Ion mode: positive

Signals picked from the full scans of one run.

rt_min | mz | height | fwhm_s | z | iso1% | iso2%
17.12 | 1045.495 | 4.6e1 | 14 | 1 | 48 | -
17.12 | 182.191 | 3.8e1 | 7 | - | - | -
17.13 | 188.956 | 4.4e1 | 8 | - | - | -
17.13 | 910.493 | 4.1e1 | 5 | - | - | -
17.13 | 493.236 | 3.2e1 | 4 | - | - | -
17.13 | 105.954 | 2.4e1 | 10 | - | - | -
17.15 | 489.354 | 5.0e1 | 13 | 1 | 38 | -
17.15 | 785.467 | 3.9e1 | 3 | - | - | -
17.15 | 930.570 | 2.9e1 | 8 | - | - | -
17.15 | 177.054 | 2.3e1 | 10 | - | - | -
17.16 | 960.568 | 9.4e1 | 8 | 1 | 35 | 18
17.16 | 419.314 | 8.3e1 | 10 | - | - | -
17.16 | 267.266 | 6.2e1 | 3 | - | - | -
17.16 | 529.385 | 5.2e1 | 13 | - | - | -
17.16 | 933.521 | 5.0e1 | 11 | - | - | -
17.16 | 429.367 | 4.5e1 | 5 | - | - | -
17.16 | 554.511 | 3.7e1 | 4 | - | - | -
17.16 | 336.253 | 3.6e1 | 6 | - | - | -
17.16 | 980.624 | 3.2e1 | 12 | - | - | -
17.16 | 392.282 | 3.2e1 | 8 | - | - | -
17.17 | 569.418 | 7.0e1 | 9 | - | - | -
17.17 | 102.073 | 5.6e1 | 2 | - | - | -
17.17 | 929.579 | 5.6e1 | 8 | - | - | -
17.17 | 889.534 | 4.5e1 | 16 | - | - | -
17.17 | 595.470 | 4.2e1 | 11 | - | - | -
17.17 | 336.262 | 4.2e1 | 10 | - | - | -
17.17 | 575.603 | 2.8e1 | 3 | - | - | -
17.17 | 491.243 | 2.4e1 | 5 | - | - | -
17.17 | 229.138 | 2.3e1 | 9 | - | - | -
17.17 | 489.346 | 5.6e1 | 6 | - | - | -
17.17 | 910.488 | 3.0e1 | 10 | - | - | -
17.18 | 146.980 | 4.1e1 | 13 | - | - | -
17.19 | 888.537 | 6.9e1 | 7 | - | - | -
17.19 | 596.476 | 2.7e1 | 11 | - | - | -
17.21 | 949.492 | 2.8e1 | 5 | - | - | -
17.22 | 108.906 | 1.0e2 | 38 | - | - | -
17.22 | 950.509 | 3.7e1 | 7 | - | - | -
17.22 | 934.522 | 2.7e1 | 12 | - | - | -
17.23 | 570.427 | 3.5e1 | 6 | - | - | -
17.23 | 371.310 | 3.3e1 | 3 | - | - | -
17.23 | 893.485 | 3.4e1 | 21 | - | - | -
17.23 | 673.422 | 2.3e1 | 7 | - | - | -
17.24 | 770.571 | 4.6e1 | 6 | - | - | -
17.25 | 796.600 | 2.8e1 | 5 | - | - | -
17.26 | 569.417 | 5.6e1 | 8 | - | - | -
17.26 | 188.957 | 4.7e1 | 7 | - | - | -
17.27 | 848.498 | 7.3e1 | 18 | 1 | 53 | 22
17.27 | 796.586 | 3.4e1 | 3 | - | - | -
17.27 | 797.602 | 2.9e1 | 4 | - | - | -
17.27 | 337.269 | 2.9e1 | 5 | - | - | -
17.28 | 888.526 | 7.7e1 | 21 | - | - | -
17.28 | 229.143 | 2.6e1 | 8 | - | - | -
17.28 | 327.251 | 6.0e1 | 3 | - | - | -
17.28 | 419.307 | 5.0e1 | 6 | - | - | -
17.28 | 595.463 | 2.5e1 | 7 | - | - | -
17.29 | 102.090 | 3.6e1 | 9 | - | - | -
17.31 | 149.025 | 3.9e1 | 6 | - | - | -
17.31 | 822.426 | 2.3e1 | 3 | - | - | -
17.32 | 440.357 | 2.9e1 | 5 | - | - | -
17.33 | 234.962 | 4.8e1 | 19 | - | - | -
17.34 | 102.074 | 6.1e1 | 24 | - | - | -
17.34 | 960.560 | 4.1e1 | 6 | - | - | -
17.34 | 930.573 | 2.7e1 | 8 | - | - | -
17.35 | 615.476 | 3.3e1 | 4 | - | - | -
17.35 | 146.980 | 3.3e1 | 13 | - | - | -
17.36 | 929.570 | 4.1e1 | 8 | - | - | -
17.36 | 517.304 | 2.3e1 | 3 | - | - | -
17.37 | 822.452 | 3.0e1 | 8 | - | - | -
17.37 | 862.483 | 2.5e1 | 13 | - | - | -
17.38 | 170.095 | 3.0e1 | 33 | - | - | -
17.39 | 764.532 | 8.2e1 | 5 | - | - | -
17.39 | 529.384 | 3.6e1 | 4 | - | - | -
17.39 | 608.280 | 2.8e1 | 5 | - | - | -
17.39 | 663.453 | 8.8e1 | 5 | 1 | 45 | -
17.39 | 763.514 | 6.2e1 | 6 | - | - | -
17.39 | 188.958 | 5.3e1 | 19 | - | - | -
17.40 | 106.906 | 1.1e2 | 40 | - | - | -
17.40 | 949.484 | 2.3e1 | 10 | - | - | -
17.43 | 700.457 | 7.1e1 | 5 | 1 | 46 | -
17.43 | 769.541 | 4.5e1 | 5 | - | - | -
17.43 | 234.966 | 3.3e1 | 6 | - | - | -
17.44 | 740.494 | 1.0e2 | 4 | 1 | 46 | -
17.44 | 855.420 | 9.5e1 | 4 | 1 | 55 | -
17.44 | 543.403 | 5.1e1 | 5 | - | - | -
17.44 | 658.415 | 5.0e1 | 4 | 1 | 56 | 99
17.44 | 773.506 | 3.0e1 | 3 | - | - | -
17.44 | 721.422 | 2.9e1 | 5 | - | - | -
17.44 | 760.440 | 2.9e1 | 3 | - | - | -
17.44 | 749.525 | 2.7e1 | 2 | - | - | -
17.44 | 782.409 | 2.5e1 | 6 | - | - | -
17.45 | 698.446 | 8.5e1 | 4 | 1 | 51 | -
17.45 | 608.308 | 4.1e1 | 5 | - | - | -
17.45 | 761.438 | 2.9e1 | 5 | - | - | -
17.45 | 504.386 | 2.3e1 | 4 | - | - | -
17.45 | 307.225 | 3.9e1 | 3 | - | - | -
17.45 | 591.495 | 3.0e1 | 4 | - | - | -
17.47 | 190.959 | 5.9e1 | 31 | - | - | -
17.47 | 789.477 | 4.3e1 | 8 | 1 | 48 | -
17.47 | 229.141 | 3.0e1 | 6 | - | - | -
17.47 | 234.959 | 2.5e1 | 3 | - | - | -
17.48 | 828.514 | 5.3e1 | 5 | - | - | -
17.48 | 687.444 | 4.9e1 | 6 | - | - | -
17.48 | 775.532 | 4.9e1 | 6 | - | - | -
17.48 | 702.451 | 4.6e1 | 7 | - | - | -
17.49 | 691.419 | 4.9e1 | 5 | - | - | -
17.49 | 503.358 | 3.7e1 | 5 | - | - | -
17.49 | 505.352 | 3.0e1 | 5 | - | - | -
17.49 | 333.236 | 2.8e1 | 4 | 1 | 25 | -
17.49 | 837.574 | 2.4e1 | 5 | - | - | -
17.50 | 757.525 | 7.3e1 | 4 | - | - | -
17.50 | 616.482 | 6.2e1 | 4 | - | - | -
17.50 | 806.580 | 5.3e1 | 3 | - | - | -
17.50 | 713.459 | 4.3e1 | 2 | - | - | -
17.50 | 651.406 | 3.8e1 | 3 | - | - | -
17.50 | 800.521 | 3.2e1 | 6 | - | - | -
17.50 | 634.401 | 3.2e1 | 4 | - | - | -
17.50 | 836.587 | 3.0e1 | 4 | - | - | -
17.50 | 674.429 | 2.9e1 | 5 | - | - | -
17.50 | 862.613 | 2.4e1 | 4 | - | - | -
17.50 | 748.447 | 1.0e2 | 6 | - | - | -
17.50 | 838.543 | 5.5e1 | 5 | 1 | 54 | -
17.50 | 608.295 | 3.3e1 | 10 | - | - | -
17.50 | 572.440 | 2.3e1 | 3 | - | - | -
17.51 | 829.500 | 3.0e1 | 5 | - | - | -
17.51 | 692.421 | 2.3e1 | 4 | - | - | -
17.52 | 787.445 | 5.2e1 | 4 | - | - | -
17.52 | 702.435 | 3.5e1 | 6 | - | - | -
17.52 | 236.958 | 3.2e1 | 2 | - | - | -
17.52 | 760.481 | 3.0e1 | 6 | - | - | -
17.52 | 783.480 | 2.3e1 | 6 | - | - | -
17.53 | 707.386 | 3.0e1 | 4 | - | - | -
17.53 | 149.023 | 2.9e1 | 11 | - | - | -
17.53 | 146.978 | 2.8e1 | 3 | - | - | -
17.53 | 269.171 | 2.3e1 | 10 | - | - | -
17.54 | 177.052 | 2.4e1 | 10 | - | - | -
17.55 | 848.492 | 4.3e1 | 7 | - | - | -
17.55 | 822.454 | 2.6e1 | 5 | - | - | -
17.55 | 440.353 | 2.4e1 | 6 | - | - | -
17.56 | 236.961 | 4.5e1 | 5 | - | - | -
17.57 | 954.610 | 1.1e2 | 15 | - | - | -
17.57 | 391.278 | 4.6e1 | 13 | - | - | -
17.58 | 182.189 | 9.0e1 | 4 | - | - | -
17.58 | 959.579 | 3.4e1 | 11 | - | - | -
17.58 | 130.159 | 2.4e1 | 6 | - | - | -
17.60 | 103.957 | 9.3e1 | 13 | - | - | -
17.60 | 342.262 | 7.3e1 | 9 | - | - | -
17.60 | 105.955 | 5.3e1 | 9 | - | - | -
17.61 | 112.088 | 3.0e1 | 6 | - | - | -
17.61 | 111.091 | 2.5e1 | 6 | - | - | -
17.61 | 677.364 | 2.5e1 | 3 | 1 | 60 | -
17.61 | 529.403 | 3.1e1 | 6 | - | - | -
17.62 | 822.444 | 3.2e1 | 5 | - | - | -
17.62 | 484.385 | 2.9e1 | 3 | - | - | -
17.63 | 766.512 | 2.5e1 | 6 | - | - | -
17.64 | 888.526 | 4.0e1 | 9 | - | - | -
17.64 | 975.555 | 2.9e1 | 8 | - | - | -
17.67 | 102.090 | 8.1e1 | 10 | 1 | 12 | -
17.67 | 614.489 | 5.2e1 | 5 | - | - | -
17.68 | 606.276 | 3.1e1 | 6 | - | - | -
17.71 | 928.561 | 3.5e1 | 3 | 1 | 60 | -
17.72 | 606.285 | 3.1e1 | 6 | - | - | -
17.72 | 848.492 | 4.3e1 | 6 | - | - | -
17.72 | 188.955 | 3.5e1 | 6 | - | - | -
17.72 | 956.613 | 2.8e1 | 9 | - | - | -
17.78 | 684.201 | 6.2e1 | 2 | - | - | -
17.79 | 229.140 | 4.3e1 | 3 | - | - | -
17.81 | 485.730 | 7.9e1 | 3 | - | - | -
17.81 | 113.016 | 7.4e1 | 6 | - | - | -
17.81 | 112.518 | 6.5e1 | 6 | - | - | -
17.81 | 485.229 | 5.6e1 | 3 | - | - | -
17.82 | 549.700 | 1.0e2 | 2 | 2 | 97 | -
17.82 | 525.203 | 1.0e2 | 2 | - | - | -
17.82 | 376.791 | 1.0e2 | 2 | - | - | -
17.82 | 102.964 | 8.4e1 | 3 | - | - | -
17.82 | 102.507 | 8.0e1 | 5 | - | - | -
17.82 | 603.658 | 6.6e1 | 2 | - | - | -
17.83 | 896.433 | 1.0e2 | 3 | - | - | -
17.83 | 268.886 | 7.4e1 | 3 | - | - | -
17.83 | 276.894 | 7.2e1 | 3 | - | - | -
17.83 | 454.725 | 5.0e1 | 3 | - | - | -
17.83 | 153.960 | 9.7e1 | 7 | - | - | -
17.83 | 238.895 | 6.1e1 | 7 | - | - | -
17.84 | 146.981 | 1.1e2 | 8 | - | - | -
17.84 | 260.878 | 5.1e1 | 2 | - | - | -
17.84 | 179.991 | 4.5e1 | 6 | - | - | -
17.85 | 496.237 | 8.5e1 | 4 | 2 | 75 | -
17.85 | 109.968 | 8.2e1 | 7 | - | - | -
17.85 | 124.960 | 8.1e1 | 8 | - | - | -
17.85 | 224.987 | 3.8e1 | 5 | - | - | -
17.85 | 106.906 | 2.8e1 | 11 | - | - | -
17.86 | 155.968 | 1.0e2 | 8 | - | - | -
17.86 | 110.977 | 9.0e1 | 8 | - | - | -
17.86 | 496.244 | 7.5e1 | 6 | - | - | -
17.86 | 444.835 | 3.7e1 | 3 | - | - | -
17.86 | 211.428 | 3.0e1 | 5 | - | - | -
17.87 | 149.989 | 1.1e2 | 9 | - | - | -
17.87 | 110.953 | 5.6e1 | 7 | - | - | -
17.87 | 108.021 | 3.1e1 | 4 | - | - | -
17.88 | 110.017 | 1.1e2 | 12 | - | - | -
17.88 | 137.923 | 4.9e1 | 3 | - | - | -
